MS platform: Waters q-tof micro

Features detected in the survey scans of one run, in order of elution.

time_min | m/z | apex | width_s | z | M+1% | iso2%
4.82 | 765.552 | 1.7e3 | 3 | - | - | -
4.82 | 731.605 | 5.0e3 | 3 | - | - | -
4.82 | 1163.379 | 1.6e3 | 1 | - | - | -
4.82 | 738.547 | 8.8e3 | 3 | 1 | 46 | -
4.82 | 742.541 | 7.0e3 | 4 | 1 | 56 | -
4.82 | 680.481 | 3.9e3 | 2 | 1 | 47 | -
4.82 | 787.520 | 1.7e3 | 5 | - | - | -
4.83 | 1175.868 | 2.4e3 | 1 | - | - | -
4.83 | 1162.852 | 1.8e3 | 6 | - | - | -
4.83 | 490.498 | 3.4e3 | 3 | - | - | -
4.83 | 264.269 | 8.9e3 | 2 | 1 | 19 | -
4.83 | 787.124 | 7.2e3 | 2 | - | - | -
4.83 | 787.273 | 4.7e3 | 2 | - | - | -
4.83 | 520.714 | 4.0e3 | 2 | - | - | -
4.83 | 787.425 | 2.2e3 | 3 | - | - | -
4.83 | 740.551 | 1.6e3 | 1 | - | - | -
4.84 | 787.869 | 1.9e3 | 3 | - | - | -
4.84 | 282.277 | 1.5e3 | 3 | - | - | -
4.84 | 1162.353 | 1.4e3 | 5 | 1 | 88 | -
4.85 | 776.558 | 1.1e4 | 3 | 1 | 64 | -
4.85 | 824.553 | 9.0e3 | 5 | - | - | -
4.85 | 1175.366 | 2.7e3 | 4 | - | - | -
4.85 | 1101.038 | 2.0e3 | 3 | - | - | -
4.85 | 708.502 | 1.5e3 | 2 | - | - | -
4.86 | 798.542 | 8.5e3 | 5 | - | - | -
4.86 | 631.565 | 7.1e3 | 3 | - | - | -
4.86 | 576.477 | 5.1e3 | 2 | 1 | 36 | -
4.86 | 772.524 | 4.2e3 | 2 | 1 | 35 | -
4.86 | 1188.373 | 2.7e3 | 3 | 2 | 124 | -
4.86 | 891.597 | 2.5e3 | 4 | - | - | -
4.86 | 892.583 | 1.4e3 | 1 | - | - | -
4.86 | 841.577 | 4.0e3 | 5 | - | - | -
4.86 | 826.559 | 2.1e3 | 5 | - | - | -
4.86 | 760.648 | 5.6e3 | 4 | - | - | -
4.86 | 1176.371 | 3.3e3 | 4 | 1 | 17 | -
4.86 | 778.565 | 2.5e3 | 4 | - | - | -
4.87 | 816.584 | 6.8e3 | 2 | - | - | -
4.87 | 850.560 | 4.9e3 | 3 | - | - | -
4.87 | 799.544 | 4.3e3 | 5 | - | - | -
4.87 | 787.759 | 1.7e3 | 2 | - | - | -
4.87 | 731.603 | 1.6e3 | 2 | - | - | -
4.87 | 1162.370 | 1.4e3 | 2 | - | - | -
4.87 | 825.560 | 4.0e3 | 4 | - | - | -
4.87 | 785.580 | 2.8e3 | 6 | - | - | -
4.87 | 632.567 | 2.8e3 | 3 | - | - | -
4.87 | 702.541 | 2.3e3 | 3 | - | - | -
4.87 | 842.597 | 2.2e3 | 2 | - | - | -
4.87 | 754.571 | 5.1e3 | 2 | 1 | 41 | -
4.87 | 848.611 | 3.3e3 | 1 | 1 | 72 | -
4.88 | 840.575 | 7.7e3 | 5 | - | - | -
4.88 | 757.556 | 6.2e3 | 3 | - | - | -
4.88 | 838.557 | 3.9e3 | 5 | - | - | -
4.88 | 730.549 | 3.3e3 | 2 | - | - | -
4.88 | 876.568 | 3.0e3 | 4 | - | - | -
4.88 | 778.569 | 2.8e3 | 3 | - | - | -
4.88 | 851.562 | 2.4e3 | 2 | 1 | 58 | -
4.88 | 779.555 | 1.7e3 | 2 | - | - | -
4.88 | 799.632 | 1.7e3 | 3 | - | - | -
4.88 | 850.628 | 9.8e3 | 3 | 1 | 58 | 15
4.88 | 800.548 | 1.9e3 | 2 | - | - | -
4.88 | 701.527 | 1.8e3 | 4 | - | - | -
4.88 | 748.513 | 1.7e3 | 1 | - | - | -
4.88 | 724.531 | 1.5e3 | 5 | - | - | -
4.88 | 888.647 | 6.4e3 | 3 | 1 | 60 | 19
4.88 | 851.627 | 5.7e3 | 2 | 1 | 26 | -
4.88 | 848.624 | 4.4e3 | 1 | - | - | -
4.88 | 668.620 | 4.1e3 | 2 | 1 | 43 | -
4.88 | 836.538 | 2.4e3 | 4 | - | - | -
4.88 | 814.544 | 1.9e3 | 5 | - | - | -
4.88 | 826.642 | 1.5e3 | 1 | - | - | -
4.89 | 788.528 | 2.9e3 | 6 | - | - | -
4.89 | 844.652 | 2.4e3 | 3 | 1 | 44 | -
4.90 | 786.513 | 2.9e3 | 4 | 1 | 53 | -
4.90 | 721.555 | 2.2e3 | 2 | - | - | -
4.90 | 626.513 | 1.9e3 | 1 | - | - | -
4.90 | 877.575 | 1.4e3 | 3 | - | - | -
4.90 | 740.548 | 4.3e3 | 1 | - | - | -
4.90 | 757.540 | 2.6e3 | 2 | - | - | -
4.90 | 634.548 | 1.4e3 | 2 | - | - | -
4.90 | 754.562 | 1.9e3 | 2 | - | - | -
4.91 | 846.640 | 3.9e3 | 2 | 1 | 49 | -
4.91 | 740.513 | 3.7e3 | 1 | - | - | -
4.91 | 825.548 | 2.2e3 | 2 | - | - | -
4.91 | 700.544 | 1.4e3 | 2 | - | - | -
4.91 | 812.522 | 2.1e3 | 2 | - | - | -
4.91 | 806.572 | 2.0e3 | 5 | - | - | -
4.91 | 844.639 | 1.9e3 | 1 | - | - | -
4.93 | 806.508 | 4.9e3 | 4 | 1 | 43 | 21
4.93 | 115.257 | 1.4e3 | 2 | - | - | -
4.93 | 768.999 | 7.2e3 | 2 | 1 | 9 | -
4.93 | 551.503 | 3.8e3 | 3 | 1 | 35 | -
4.94 | 764.607 | 2.1e3 | 2 | - | - | -
4.94 | 793.549 | 1.8e3 | 2 | - | - | -
4.94 | 115.266 | 1.4e3 | 2 | - | - | -
4.94 | 812.521 | 2.1e3 | 1 | - | - | -
4.94 | 630.543 | 1.5e3 | 4 | - | - | -
4.95 | 850.637 | 4.2e3 | 4 | - | - | -
4.95 | 914.663 | 1.4e3 | 2 | - | - | -
4.96 | 688.526 | 5.7e3 | 3 | - | - | -
4.96 | 889.649 | 2.8e3 | 2 | - | - | -
4.96 | 762.507 | 2.5e3 | 1 | - | - | -
4.97 | 825.629 | 6.1e3 | 4 | - | - | -
4.97 | 756.490 | 2.3e3 | 2 | 1 | 52 | -
4.97 | 689.531 | 2.7e3 | 3 | - | - | -
4.97 | 714.541 | 2.2e3 | 3 | 1 | 44 | -
4.97 | 818.604 | 1.0e4 | 3 | 1 | 46 | -
4.97 | 802.575 | 5.5e3 | 2 | 1 | 39 | -
4.97 | 782.506 | 2.9e3 | 3 | - | - | -
4.98 | 728.567 | 2.9e3 | 1 | - | - | -
4.98 | 685.550 | 1.6e3 | 1 | - | - | -
4.98 | 339.287 | 1.4e3 | 4 | - | - | -
4.98 | 710.592 | 5.3e3 | 2 | 1 | 40 | 17
4.98 | 606.550 | 2.3e3 | 2 | - | - | -
4.98 | 658.540 | 6.5e3 | 2 | 1 | 47 | -
4.98 | 657.581 | 5.5e3 | 3 | - | - | -
4.98 | 728.543 | 2.4e3 | 3 | - | - | -
4.98 | 783.507 | 1.6e3 | 3 | - | - | -
4.98 | 847.641 | 1.6e3 | 1 | - | - | -
4.98 | 789.525 | 1.6e3 | 3 | - | - | -
4.99 | 728.604 | 6.0e3 | 2 | - | - | -
4.99 | 840.567 | 3.6e3 | 11 | - | - | -
4.99 | 917.609 | 2.3e3 | 3 | - | - | -
4.99 | 339.292 | 1.6e3 | 2 | - | - | -
4.99 | 763.526 | 1.5e3 | 2 | - | - | -
4.99 | 824.550 | 1.4e3 | 2 | - | - | -
4.99 | 684.554 | 5.3e3 | 4 | 1 | 47 | -
4.99 | 848.653 | 2.7e3 | 3 | 1 | 41 | -
4.99 | 313.273 | 2.7e3 | 4 | 1 | 33 | -
4.99 | 685.569 | 2.6e3 | 2 | - | - | -
4.99 | 785.616 | 2.6e3 | 3 | - | - | -
4.99 | 844.624 | 2.1e3 | 3 | - | - | -
4.99 | 665.462 | 2.0e3 | 4 | - | - | -
4.99 | 708.512 | 1.5e3 | 4 | - | - | -
5.00 | 537.535 | 9.0e3 | 2 | - | - | -
5.00 | 809.588 | 7.5e3 | 4 | - | - | -
5.00 | 635.537 | 3.7e3 | 1 | 1 | 45 | -
5.00 | 392.292 | 2.9e3 | 2 | - | - | -
5.00 | 788.525 | 2.5e3 | 4 | 1 | 69 | -
5.00 | 811.603 | 2.4e3 | 3 | - | - | -
5.00 | 846.631 | 5.9e3 | 4 | 1 | 50 | -
5.00 | 658.583 | 2.8e3 | 2 | - | - | -
5.00 | 508.283 | 2.0e3 | 2 | - | - | -
5.00 | 385.272 | 1.8e3 | 2 | - | - | -
5.00 | 858.597 | 5.8e3 | 3 | - | - | -
5.00 | 784.614 | 4.2e3 | 5 | - | - | -
5.00 | 764.551 | 2.6e3 | 6 | 1 | 46 | -
5.00 | 552.533 | 1.7e3 | 2 | 1 | 57 | -
5.01 | 490.498 | 1.5e3 | 3 | - | - | -
5.01 | 390.278 | 1.5e3 | 2 | - | - | -
5.01 | 806.571 | 6.6e3 | 2 | 1 | 37 | -
5.01 | 637.552 | 2.1e3 | 3 | - | - | -
5.01 | 876.645 | 1.8e3 | 4 | - | - | -
5.01 | 638.560 | 1.4e3 | 3 | - | - | -
5.02 | 762.524 | 1.4e3 | 2 | - | - | -
5.03 | 364.261 | 9.9e3 | 3 | 1 | 31 | -
5.03 | 512.314 | 9.5e3 | 3 | 1 | 30 | -
5.03 | 389.304 | 6.3e3 | 3 | 1 | 21 | -
5.03 | 850.568 | 3.8e3 | 4 | 1 | 54 | -
5.03 | 546.523 | 3.0e3 | 4 | - | - | -
5.03 | 809.655 | 1.8e3 | 7 | - | - | -
5.03 | 870.665 | 1.5e3 | 3 | - | - | -
5.03 | 756.558 | 5.0e3 | 4 | - | - | -
5.03 | 851.628 | 4.1e3 | 1 | - | - | -
5.03 | 733.617 | 3.9e3 | 3 | - | - | -
5.03 | 1080.054 | 2.6e3 | 1 | - | - | -
5.03 | 579.486 | 1.5e3 | 2 | - | - | -
5.03 | 598.589 | 1.5e3 | 2 | - | - | -
5.03 | 852.650 | 1.5e3 | 2 | - | - | -
5.03 | 1081.087 | 1.4e3 | 1 | - | - | -
5.04 | 735.574 | 4.7e3 | 4 | - | - | -
5.04 | 810.610 | 3.6e3 | 4 | - | - | -
5.05 | 808.637 | 2.7e3 | 1 | - | - | -
5.05 | 810.674 | 1.8e3 | 3 | - | - | -
5.05 | 733.625 | 1.7e3 | 2 | - | - | -
5.05 | 841.566 | 1.4e3 | 3 | - | - | -
5.05 | 851.636 | 3.2e3 | 1 | 1 | 44 | -
5.05 | 781.577 | 1.8e3 | 2 | - | - | -
5.05 | 862.640 | 1.6e3 | 4 | - | - | -
5.06 | 837.622 | 2.9e3 | 2 | - | - | -
5.06 | 714.541 | 1.7e3 | 3 | - | - | -
5.06 | 861.618 | 5.3e3 | 4 | - | - | -
5.06 | 788.540 | 2.2e3 | 3 | - | - | -
5.06 | 876.585 | 2.2e3 | 3 | - | - | -
5.06 | 729.555 | 1.4e3 | 2 | - | - | -
5.06 | 814.542 | 2.3e3 | 2 | - | - | -
5.06 | 741.518 | 2.0e3 | 1 | - | - | -
5.07 | 972.731 | 1.5e3 | 1 | - | - | -
5.07 | 860.613 | 9.8e3 | 4 | - | - | -
5.07 | 836.534 | 2.3e3 | 9 | - | - | -
5.07 | 847.606 | 3.1e3 | 3 | - | - | -
5.07 | 806.648 | 1.4e3 | 3 | - | - | -
5.08 | 785.615 | 2.3e3 | 3 | - | - | -
5.08 | 832.653 | 2.0e3 | 3 | - | - | -
5.08 | 804.643 | 1.6e3 | 2 | - | - | -
5.08 | 585.524 | 1.5e3 | 2 | - | - | -
5.08 | 789.545 | 1.4e3 | 2 | - | - | -
5.08 | 812.538 | 5.4e3 | 7 | 1 | 70 | -
5.08 | 842.575 | 2.4e3 | 3 | 1 | 46 | -
5.09 | 804.586 | 2.9e3 | 1 | 1 | 45 | -
5.09 | 788.529 | 2.2e3 | 2 | - | - | -
5.09 | 828.619 | 1.4e3 | 2 | - | - | -
5.09 | 846.604 | 4.8e3 | 4 | - | - | -
5.09 | 864.569 | 2.6e3 | 2 | - | - | -
5.09 | 338.341 | 1.4e3 | 3 | - | - | -
5.09 | 865.560 | 1.6e3 | 1 | - | - | -
5.09 | 832.627 | 1.4e3 | 2 | - | - | -
5.10 | 848.652 | 7.3e3 | 4 | 1 | 50 | -
5.10 | 837.554 | 2.4e3 | 3 | - | - | -
5.10 | 850.633 | 1.7e3 | 2 | - | - | -
5.10 | 844.621 | 6.4e3 | 3 | 1 | 63 | -
5.10 | 706.541 | 2.8e3 | 3 | 1 | 46 | -
5.10 | 1155.385 | 1.5e3 | 2 | 2 | 92 | -
5.10 | 888.650 | 9.1e3 | 2 | 1 | 57 | -
5.10 | 837.586 | 2.4e3 | 2 | - | - | -
5.10 | 520.506 | 1.6e3 | 3 | - | - | -
5.11 | 765.574 | 2.0e3 | 2 | - | - | -
5.11 | 804.657 | 2.0e3 | 2 | 1 | 47 | -
5.11 | 747.537 | 1.4e3 | 4 | - | - | -
5.11 | 845.650 | 1.4e3 | 2 | - | - | -
5.11 | 1142.386 | 2.8e3 | 3 | - | - | -
5.11 | 763.602 | 2.2e3 | 4 | - | - | -
5.11 | 590.492 | 1.9e3 | 5 | - | - | -
5.11 | 764.554 | 2.5e3 | 3 | - | - | -
5.11 | 777.558 | 2.2e3 | 3 | - | - | -
5.11 | 747.262 | 1.8e3 | 3 | 2 | 84 | -
5.11 | 834.574 | 1.8e3 | 2 | - | - | -
5.11 | 1141.386 | 1.6e3 | 4 | - | - | -
5.12 | 818.602 | 8.8e3 | 3 | 1 | 54 | -
5.12 | 810.632 | 6.4e3 | 4 | - | - | -
5.12 | 1115.374 | 2.6e3 | 2 | - | - | -
5.12 | 577.532 | 1.5e3 | 1 | - | - | -
5.12 | 613.553 | 1.4e3 | 3 | 1 | 59 | -
5.13 | 516.515 | 6.4e3 | 2 | 1 | 38 | 8
5.13 | 1126.049 | 3.6e3 | 3 | 1 | 89 | -
5.13 | 721.234 | 1.6e3 | 2 | 2 | 115 | -
5.13 | 653.551 | 4.4e3 | 3 | - | - | -
5.13 | 810.562 | 4.0e3 | 3 | - | - | -
5.13 | 1128.876 | 3.8e3 | 3 | 2 | 75 | -
5.13 | 1115.875 | 3.4e3 | 2 | 1 | 39 | -
5.13 | 721.087 | 2.5e3 | 2 | - | - | -
5.13 | 841.586 | 1.8e3 | 1 | - | - | -
5.13 | 1116.371 | 1.8e3 | 2 | 2 | 73 | -
5.13 | 721.524 | 1.4e3 | 2 | 2 | 83 | -
5.14 | 811.638 | 3.6e3 | 4 | - | - | -
5.14 | 840.558 | 2.0e3 | 2 | - | - | -
5.14 | 1102.866 | 1.4e3 | 2 | 2 | 91 | -
5.14 | 1141.882 | 2.1e3 | 4 | - | - | -
5.14 | 1128.381 | 2.4e3 | 3 | - | - | -
5.14 | 654.556 | 2.0e3 | 3 | - | - | -
5.14 | 886.620 | 1.6e3 | 2 | - | - | -
5.15 | 816.554 | 8.1e3 | 3 | 1 | 43 | -
5.15 | 862.629 | 8.0e3 | 4 | 1 | 57 | -
5.15 | 841.570 | 1.5e3 | 5 | - | - | -
5.15 | 808.609 | 5.7e3 | 3 | - | - | -
5.15 | 719.575 | 4.3e3 | 2 | - | - | -
5.16 | 886.633 | 2.5e3 | 2 | 1 | 41 | -
5.16 | 808.518 | 2.1e3 | 3 | - | - | -
5.16 | 840.563 | 1.8e3 | 2 | - | - | -
5.16 | 914.664 | 1.8e3 | 3 | - | - | -
5.16 | 804.591 | 1.0e4 | 3 | 1 | 53 | 23
5.16 | 828.639 | 4.0e3 | 9 | - | - | -
5.17 | 629.551 | 1.1e4 | 3 | 1 | 46 | 12
5.17 | 846.637 | 1.8e3 | 2 | 1 | 43 | -
5.17 | 896.683 | 1.6e3 | 3 | - | - | -
5.17 | 800.551 | 9.4e3 | 3 | - | - | -
5.17 | 876.589 | 4.8e3 | 3 | 1 | 50 | -
5.17 | 637.555 | 3.1e3 | 2 | 1 | 64 | -
5.17 | 719.542 | 2.9e3 | 3 | - | - | -
5.17 | 788.543 | 2.0e3 | 5 | - | - | -
5.17 | 802.559 | 2.0e3 | 3 | - | - | -
5.17 | 510.296 | 2.0e3 | 2 | - | - | -
5.17 | 387.289 | 1.8e3 | 2 | - | - | -
5.17 | 928.601 | 1.6e3 | 3 | 1 | 71 | -
5.17 | 842.664 | 1.5e3 | 2 | - | - | -
5.17 | 821.632 | 1.4e3 | 1 | - | - | -
5.18 | 392.293 | 7.9e3 | 2 | 1 | 25 | -
5.18 | 808.587 | 7.2e3 | 3 | 1 | 50 | -
5.18 | 776.546 | 3.6e3 | 5 | - | - | -
5.18 | 892.671 | 2.5e3 | 3 | - | - | -
5.18 | 634.541 | 8.8e3 | 3 | 1 | 37 | 10
5.18 | 686.571 | 4.3e3 | 3 | 1 | 36 | -
5.18 | 484.281 | 4.1e3 | 2 | 1 | 35 | -
5.18 | 361.274 | 4.1e3 | 2 | - | - | -
5.18 | 643.531 | 3.8e3 | 3 | 1 | 40 | -
5.18 | 756.568 | 3.8e3 | 4 | 1 | 31 | -
5.18 | 612.543 | 3.2e3 | 3 | - | - | -
5.18 | 823.599 | 2.6e3 | 2 | - | - | -
5.18 | 762.526 | 2.0e3 | 4 | 1 | 46 | -
5.20 | 665.510 | 3.6e3 | 4 | - | - | -
5.20 | 819.582 | 2.4e3 | 3 | - | - | -
5.20 | 836.546 | 2.1e3 | 3 | - | - | -
5.20 | 836.636 | 3.3e3 | 2 | - | - | -
5.20 | 639.496 | 2.7e3 | 3 | - | - | -
5.20 | 681.483 | 1.9e3 | 4 | - | - | -
5.20 | 781.571 | 3.9e3 | 2 | - | - | -
5.20 | 850.572 | 3.7e3 | 2 | 1 | 51 | -
5.20 | 776.614 | 3.6e3 | 3 | - | - | -
5.20 | 818.563 | 3.3e3 | 3 | - | - | -
5.20 | 617.550 | 1.8e3 | 5 | - | - | -
5.21 | 780.552 | 5.2e3 | 1 | - | - | -
5.21 | 795.566 | 2.7e3 | 2 | - | - | -
5.21 | 811.592 | 2.7e3 | 2 | - | - | -
5.21 | 837.581 | 1.9e3 | 3 | - | - | -
5.21 | 655.567 | 1.7e3 | 4 | 1 | 49 | -
5.21 | 666.515 | 1.6e3 | 4 | - | - | -
5.21 | 827.637 | 1.1e4 | 9 | - | - | -
5.21 | 630.548 | 1.9e3 | 2 | - | - | -
5.21 | 818.579 | 4.8e3 | 5 | - | - | -
5.21 | 808.581 | 3.5e3 | 2 | - | - | -
5.21 | 558.510 | 3.1e3 | 2 | - | - | -
5.21 | 747.524 | 1.5e3 | 4 | - | - | -
5.21 | 698.509 | 1.4e3 | 2 | 1 | 60 | -
5.22 | 390.276 | 3.0e3 | 5 | - | - | -
5.22 | 842.589 | 2.7e3 | 3 | 1 | 40 | -
5.22 | 820.619 | 1.1e4 | 4 | 1 | 57 | -
5.22 | 561.524 | 1.0e4 | 3 | 1 | 54 | 12
5.22 | 364.262 | 7.9e3 | 3 | 1 | 22 | -
5.22 | 285.243 | 6.8e3 | 3 | - | - | -
5.22 | 523.471 | 5.9e3 | 2 | 1 | 39 | -
5.22 | 462.297 | 5.4e3 | 3 | 1 | 24 | -
5.22 | 587.535 | 2.1e3 | 3 | - | - | -
5.22 | 721.505 | 1.9e3 | 3 | - | - | -
5.22 | 436.282 | 1.5e3 | 4 | - | - | -
5.23 | 591.535 | 8.8e3 | 3 | 1 | 38 | -
5.23 | 823.612 | 3.7e3 | 2 | - | - | -
5.23 | 563.466 | 5.6e3 | 2 | 1 | 47 | -
5.23 | 750.541 | 4.8e3 | 6 | 1 | 51 | -
5.23 | 756.555 | 3.1e3 | 2 | - | - | -
5.23 | 338.344 | 2.2e3 | 3 | - | - | -
5.23 | 832.622 | 1.7e3 | 4 | 1 | 62 | -
5.23 | 579.441 | 1.4e3 | 2 | - | - | -
5.23 | 852.647 | 9.9e3 | 4 | 1 | 59 | 20
5.23 | 746.509 | 3.3e3 | 3 | 1 | 30 | -
5.23 | 740.495 | 2.5e3 | 2 | 1 | 58 | -
5.24 | 664.458 | 6.2e3 | 7 | 1 | 25 | -
5.24 | 567.498 | 5.6e3 | 2 | 1 | 39 | -
5.24 | 593.516 | 5.2e3 | 3 | - | - | -
5.24 | 587.542 | 2.0e3 | 3 | - | - | -
5.24 | 842.605 | 2.0e3 | 3 | - | - | -
5.24 | 1141.018 | 1.5e3 | 1 | - | - | -
5.24 | 793.597 | 1.4e3 | 2 | - | - | -
5.24 | 846.604 | 6.5e3 | 3 | 1 | 58 | -
5.24 | 862.591 | 1.6e3 | 2 | - | - | -
5.24 | 718.542 | 1.4e3 | 1 | - | - | -
5.24 | 874.628 | 1.4e3 | 3 | - | - | -
5.24 | 785.582 | 7.5e3 | 3 | - | - | -
5.24 | 1155.972 | 2.5e3 | 2 | 1 | 82 | -
5.24 | 594.531 | 1.6e3 | 3 | - | - | -
5.25 | 594.516 | 2.2e3 | 3 | - | - | -
5.25 | 1181.987 | 2.1e3 | 1 | 1 | 86 | 31
5.25 | 776.626 | 2.0e3 | 2 | - | - | -
5.25 | 836.541 | 1.9e3 | 4 | - | - | -
5.25 | 721.509 | 1.8e3 | 1 | 1 | 59 | -
5.25 | 102.128 | 1.8e3 | 6 | - | - | -
5.25 | 813.542 | 1.5e3 | 6 | - | - | -
5.25 | 524.540 | 6.2e3 | 2 | 1 | 40 | -
5.25 | 149.024 | 2.7e3 | 7 | - | - | -
5.25 | 638.572 | 2.6e3 | 2 | - | - | -
5.25 | 862.613 | 1.6e3 | 2 | - | - | -
5.25 | 718.557 | 1.5e3 | 1 | - | - | -
5.25 | 708.513 | 2.7e3 | 3 | 1 | 48 | -
5.25 | 818.614 | 2.7e3 | 1 | - | - | -
5.25 | 774.543 | 2.6e3 | 2 | - | - | -
5.25 | 338.341 | 1.9e3 | 4 | 1 | 28 | -
5.25 | 816.579 | 1.4e3 | 2 | - | - | -
5.26 | 761.608 | 1.0e4 | 1 | - | - | -
5.26 | 848.649 | 1.0e4 | 2 | 1 | 54 | 28
5.26 | 838.554 | 2.2e3 | 3 | 1 | 53 | -
5.26 | 793.584 | 2.1e3 | 1 | - | - | -
5.26 | 902.601 | 1.4e3 | 2 | - | - | -
5.26 | 824.645 | 8.5e3 | 4 | 1 | 39 | -
5.26 | 891.667 | 6.9e3 | 3 | - | - | -
5.26 | 761.631 | 5.9e3 | 3 | - | - | -
5.26 | 802.570 | 3.9e3 | 3 | 1 | 53 | -
5.26 | 912.640 | 2.0e3 | 2 | 1 | 53 | -
5.26 | 591.530 | 1.7e3 | 1 | - | - | -
5.26 | 563.538 | 1.4e3 | 2 | - | - | -
5.27 | 730.569 | 6.7e3 | 8 | - | - | -
5.27 | 776.557 | 6.2e3 | 2 | 1 | 41 | -
5.27 | 886.627 | 4.2e3 | 3 | 1 | 54 | 24
5.27 | 904.604 | 3.8e3 | 2 | 1 | 43 | -
5.27 | 613.554 | 1.9e3 | 4 | - | - | -
5.27 | 727.540 | 1.6e3 | 2 | - | - | -
5.27 | 820.598 | 1.1e4 | 2 | - | - | -
5.27 | 705.564 | 9.3e3 | 4 | - | - | -
5.27 | 846.671 | 4.7e3 | 3 | - | - | -
5.27 | 786.633 | 3.2e3 | 2 | - | - | -
5.27 | 743.571 | 1.8e3 | 2 | - | - | -
5.27 | 806.587 | 1.7e3 | 3 | - | - | -
5.28 | 878.586 | 9.1e3 | 3 | 1 | 53 | 14
5.28 | 852.585 | 6.1e3 | 3 | 1 | 55 | 17
5.28 | 840.571 | 3.4e3 | 4 | - | - | -
5.28 | 841.555 | 1.5e3 | 3 | - | - | -
5.28 | 820.583 | 9.1e3 | 2 | - | - | -
5.28 | 842.582 | 2.1e3 | 4 | - | - | -
5.28 | 801.610 | 1.7e3 | 2 | - | - | -
5.28 | 895.577 | 1.5e3 | 2 | 1 | 64 | -
5.28 | 731.572 | 2.5e3 | 3 | - | - | -
5.29 | 759.592 | 3.0e3 | 1 | - | - | -
5.29 | 847.673 | 2.2e3 | 5 | - | - | -
